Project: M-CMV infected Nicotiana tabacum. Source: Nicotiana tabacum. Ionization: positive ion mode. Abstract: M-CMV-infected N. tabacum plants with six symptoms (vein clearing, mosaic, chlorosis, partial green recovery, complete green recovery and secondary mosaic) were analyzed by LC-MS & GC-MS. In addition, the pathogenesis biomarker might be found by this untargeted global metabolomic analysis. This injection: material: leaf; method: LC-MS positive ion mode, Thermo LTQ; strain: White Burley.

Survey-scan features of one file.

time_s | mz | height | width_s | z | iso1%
174 | 227.1 | 2.6e4 | 2 | - | -
174 | 219.1 | 1.9e4 | 7 | - | -
174 | 166.0 | 5.2e4 | 3 | - | -
174 | 317.3 | 4.3e4 | 3 | 1 | 33
174 | 705.4 | 4.2e4 | 2 | 1 | 31
174 | 326.2 | 2.4e4 | 2 | - | -
174 | 149.1 | 2.0e4 | 11 | - | -
174 | 117.1 | 1.5e4 | 11 | - | -
174 | 249.1 | 1.5e4 | 3 | - | -
174 | 396.3 | 1.3e4 | 2 | - | -
175 | 506.2 | 2.7e4 | 2 | 1 | 53
175 | 440.1 | 2.5e4 | 3 | - | -
175 | 423.2 | 3.2e4 | 3 | 1 | 26
175 | 434.5 | 1.5e4 | 2 | - | -
176 | 210.0 | 4.1e4 | 11 | - | -
176 | 240.1 | 1.6e4 | 3 | - | -
176 | 85.1 | 2.7e4 | 11 | - | -
176 | 215.1 | 2.6e4 | 2 | - | -
176 | 192.1 | 1.5e4 | 11 | - | -
176 | 424.1 | 1.4e4 | 3 | - | -
177 | 92.2 | 3.1e4 | 10 | - | -
177 | 445.3 | 2.5e4 | 3 | - | -
177 | 390.5 | 1.8e4 | 3 | - | -
177 | 103.1 | 1.3e4 | 30 | - | -
177 | 360.2 | 6.6e4 | 2 | 1 | 29
177 | 404.2 | 3.2e4 | 2 | 1 | 39
177 | 270.2 | 2.5e4 | 3 | - | -
177 | 434.1 | 1.5e4 | 7 | - | -
177 | 313.5 | 2.1e4 | 4 | - | -
178 | 399.3 | 3.3e4 | 2 | - | -
178 | 263.0 | 2.8e4 | 2 | - | -
178 | 359.4 | 1.9e4 | 5 | - | -
179 | 523.5 | 1.9e4 | 3 | - | -
179 | 635.5 | 1.4e4 | 2 | - | -
179 | 431.3 | 3.3e4 | 3 | - | -
179 | 510.6 | 2.1e4 | 3 | - | -
179 | 592.8 | 1.5e4 | 2 | - | -
179 | 275.2 | 6.0e4 | 3 | - | -
179 | 521.9 | 5.9e4 | 2 | 1 | 36
179 | 318.7 | 4.5e4 | 2 | - | -
179 | 492.1 | 4.5e4 | 3 | 1 | 22
179 | 523.9 | 4.1e4 | 2 | 1 | 51
179 | 277.3 | 4.0e4 | 2 | - | -
179 | 316.8 | 3.4e4 | 2 | - | -
179 | 629.1 | 3.2e4 | 2 | 1 | 41
179 | 276.3 | 2.9e4 | 3 | - | -
179 | 238.2 | 2.9e4 | 2 | - | -
179 | 82.3 | 2.4e4 | 2 | - | -
179 | 787.0 | 2.2e4 | 1 | 1 | 67
179 | 590.1 | 2.1e4 | 2 | - | -
179 | 731.7 | 1.6e4 | 2 | - | -
179 | 482.5 | 1.6e4 | 2 | - | -
179 | 253.2 | 1.6e4 | 3 | - | -
179 | 317.9 | 1.5e4 | 3 | - | -
179 | 600.5 | 1.5e4 | 6 | - | -
179 | 784.2 | 1.4e4 | 2 | 1 | 69
179 | 450.4 | 1.3e4 | 3 | - | -
179 | 473.9 | 1.3e4 | 3 | - | -
179 | 435.4 | 1.3e4 | 3 | - | -
179 | 429.4 | 1.3e4 | 3 | - | -
180 | 231.2 | 4.3e4 | 2 | - | -
180 | 274.3 | 2.8e4 | 3 | - | -
180 | 587.9 | 2.2e4 | 2 | 1 | 52
180 | 157.1 | 2.1e4 | 17 | - | -
180 | 315.4 | 1.9e4 | 3 | - | -
180 | 374.3 | 1.6e4 | 3 | - | -
180 | 372.2 | 1.5e4 | 3 | - | -
180 | 574.1 | 1.4e4 | 2 | 1 | 42
180 | 306.2 | 1.3e4 | 4 | - | -
180 | 611.9 | 1.3e4 | 3 | - | -
180 | 105.1 | 4.4e4 | 3 | - | -
180 | 216.2 | 3.7e4 | 4 | - | -
180 | 346.2 | 3.5e4 | 3 | - | -
180 | 375.0 | 2.9e4 | 3 | 1 | 37
180 | 632.0 | 1.9e4 | 3 | 1 | 51
180 | 377.8 | 1.9e4 | 2 | - | -
180 | 351.2 | 1.7e4 | 3 | - | -
180 | 572.1 | 1.7e4 | 3 | - | -
180 | 511.0 | 1.4e4 | 2 | - | -
181 | 409.3 | 5.0e4 | 2 | 1 | 32
181 | 91.0 | 4.7e4 | 25 | - | -
181 | 147.1 | 2.3e4 | 13 | - | -
181 | 132.1 | 2.1e4 | 40 | - | -
181 | 133.0 | 1.9e4 | 14 | - | -
181 | 255.7 | 1.7e4 | 2 | - | -
181 | 280.1 | 7.1e4 | 13 | - | -
181 | 387.1 | 6.5e4 | 2 | 1 | 28
181 | 188.1 | 3.8e4 | 5 | - | -
181 | 464.2 | 2.8e4 | 2 | - | -
181 | 370.4 | 1.5e4 | 2 | - | -
181 | 605.0 | 1.5e4 | 2 | - | -
181 | 469.4 | 1.3e4 | 3 | - | -
181 | 447.5 | 1.3e4 | 3 | - | -
182 | 278.5 | 6.2e4 | 3 | - | -
182 | 391.2 | 5.6e4 | 4 | - | -
182 | 415.0 | 4.8e4 | 1 | 1 | 38
182 | 220.1 | 3.9e4 | 2 | - | -
182 | 215.1 | 3.5e4 | 4 | - | -
182 | 389.2 | 2.7e4 | 4 | - | -
182 | 414.0 | 5.7e4 | 2 | - | -
182 | 142.1 | 5.2e4 | 2 | - | -
182 | 413.3 | 3.6e4 | 2 | - | -
182 | 519.2 | 3.5e4 | 2 | 1 | 31
182 | 392.1 | 3.1e4 | 7 | - | -
182 | 393.2 | 2.3e4 | 3 | - | -
182 | 437.5 | 2.2e4 | 2 | - | -
182 | 313.8 | 2.1e4 | 6 | - | -
182 | 559.4 | 1.7e4 | 4 | 1 | 57
182 | 327.2 | 1.6e4 | 2 | - | -
182 | 505.3 | 1.6e4 | 4 | - | -
182 | 440.6 | 1.6e4 | 3 | - | -
182 | 462.5 | 1.5e4 | 13 | - | -
182 | 438.5 | 1.5e4 | 2 | 1 | 48
182 | 291.1 | 1.4e4 | 5 | - | -
182 | 321.1 | 1.4e4 | 6 | - | -
182 | 312.2 | 1.4e4 | 4 | - | -
182 | 483.1 | 1.3e4 | 2 | - | -
182 | 298.1 | 1.3e4 | 5 | - | -
182 | 318.2 | 1.3e4 | 6 | - | -
182 | 454.3 | 4.0e4 | 2 | 1 | 28
182 | 212.2 | 3.9e4 | 3 | - | -
182 | 553.8 | 2.1e4 | 3 | 1 | 50
182 | 446.3 | 1.8e4 | 2 | - | -
182 | 328.3 | 1.8e4 | 6 | - | -
182 | 484.1 | 1.7e4 | 1 | 1 | 48
182 | 606.3 | 1.6e4 | 2 | - | -
182 | 282.2 | 1.6e4 | 3 | - | -
182 | 330.2 | 1.5e4 | 9 | - | -
182 | 442.1 | 1.4e4 | 3 | - | -
182 | 607.0 | 1.3e4 | 3 | - | -
182 | 390.2 | 1.3e4 | 4 | - | -
183 | 209.2 | 3.7e4 | 4 | - | -
183 | 405.6 | 4.2e4 | 4 | - | -
183 | 190.1 | 4.1e4 | 7 | - | -
183 | 260.1 | 3.1e4 | 4 | - | -
183 | 225.2 | 2.1e4 | 7 | - | -
184 | 443.4 | 3.9e4 | 2 | 1 | 39
184 | 294.3 | 1.9e4 | 11 | - | -
184 | 404.2 | 1.8e4 | 3 | - | -
184 | 252.3 | 4.0e4 | 2 | - | -
184 | 287.0 | 2.2e4 | 9 | - | -
184 | 146.1 | 1.8e4 | 13 | - | -
185 | 138.0 | 7.2e4 | 2 | - | -
185 | 85.1 | 3.3e4 | 13 | - | -
185 | 375.3 | 2.9e4 | 3 | - | -
185 | 145.1 | 2.2e4 | 4 | - | -
185 | 307.3 | 1.6e4 | 3 | - | -
185 | 496.4 | 5.1e4 | 2 | - | -
185 | 497.4 | 3.2e4 | 2 | 1 | 32
185 | 369.5 | 1.7e4 | 4 | - | -
185 | 144.1 | 1.5e4 | 14 | - | -
185 | 337.3 | 1.5e4 | 6 | - | -
185 | 243.3 | 1.5e4 | 7 | - | -
185 | 498.2 | 1.4e4 | 4 | - | -
186 | 148.1 | 2.0e4 | 13 | - | -
186 | 743.7 | 1.6e4 | 2 | - | -
186 | 352.2 | 1.4e4 | 12 | - | -
186 | 668.7 | 2.4e4 | 4 | - | -
186 | 284.2 | 1.9e4 | 2 | - | -
186 | 134.0 | 1.9e4 | 11 | - | -
187 | 182.2 | 6.8e4 | 3 | - | -
187 | 736.1 | 3.3e4 | 3 | 1 | 28
187 | 432.1 | 2.5e4 | 2 | - | -
187 | 223.1 | 2.4e4 | 4 | - | -
187 | 266.1 | 6.5e4 | 2 | 1 | 22
187 | 290.1 | 1.9e4 | 13 | - | -
188 | 348.2 | 2.6e4 | 2 | - | -
188 | 158.1 | 1.9e4 | 6 | - | -
188 | 126.1 | 1.6e4 | 10 | - | -
188 | 423.3 | 7.4e4 | 2 | 1 | 32
188 | 346.2 | 6.8e4 | 2 | - | -
188 | 418.1 | 4.2e4 | 2 | 1 | 37
188 | 347.3 | 3.0e4 | 2 | - | -
188 | 442.4 | 3.0e4 | 2 | 1 | 37
188 | 130.1 | 2.0e4 | 18 | - | -
189 | 286.2 | 2.0e4 | 9 | - | -
189 | 416.4 | 1.8e4 | 3 | - | -
189 | 257.1 | 3.3e4 | 3 | - | -
189 | 481.5 | 1.4e4 | 3 | - | -
189 | 233.2 | 1.4e4 | 11 | - | -
189 | 390.5 | 1.3e4 | 3 | - | -
190 | 559.3 | 5.6e4 | 2 | 1 | 21
190 | 340.3 | 3.1e4 | 2 | - | -
190 | 271.2 | 2.4e4 | 2 | - | -
190 | 123.1 | 1.9e4 | 35 | - | -
190 | 258.2 | 1.8e4 | 12 | - | -
190 | 345.2 | 1.8e4 | 3 | - | -
190 | 361.3 | 1.8e4 | 2 | - | -
190 | 389.5 | 1.6e4 | 3 | - | -
190 | 408.2 | 1.4e4 | 5 | - | -
190 | 368.2 | 1.4e4 | 5 | - | -
190 | 89.2 | 1.4e4 | 9 | - | -
190 | 242.2 | 1.3e4 | 7 | - | -
190 | 616.6 | 1.3e4 | 8 | - | -
190 | 432.2 | 4.3e4 | 2 | 1 | 27
190 | 356.0 | 2.3e4 | 3 | - | -
190 | 437.4 | 1.9e4 | 3 | - | -
190 | 431.5 | 1.8e4 | 4 | - | -
190 | 283.3 | 1.5e4 | 11 | - | -
190 | 176.1 | 3.0e4 | 9 | - | -
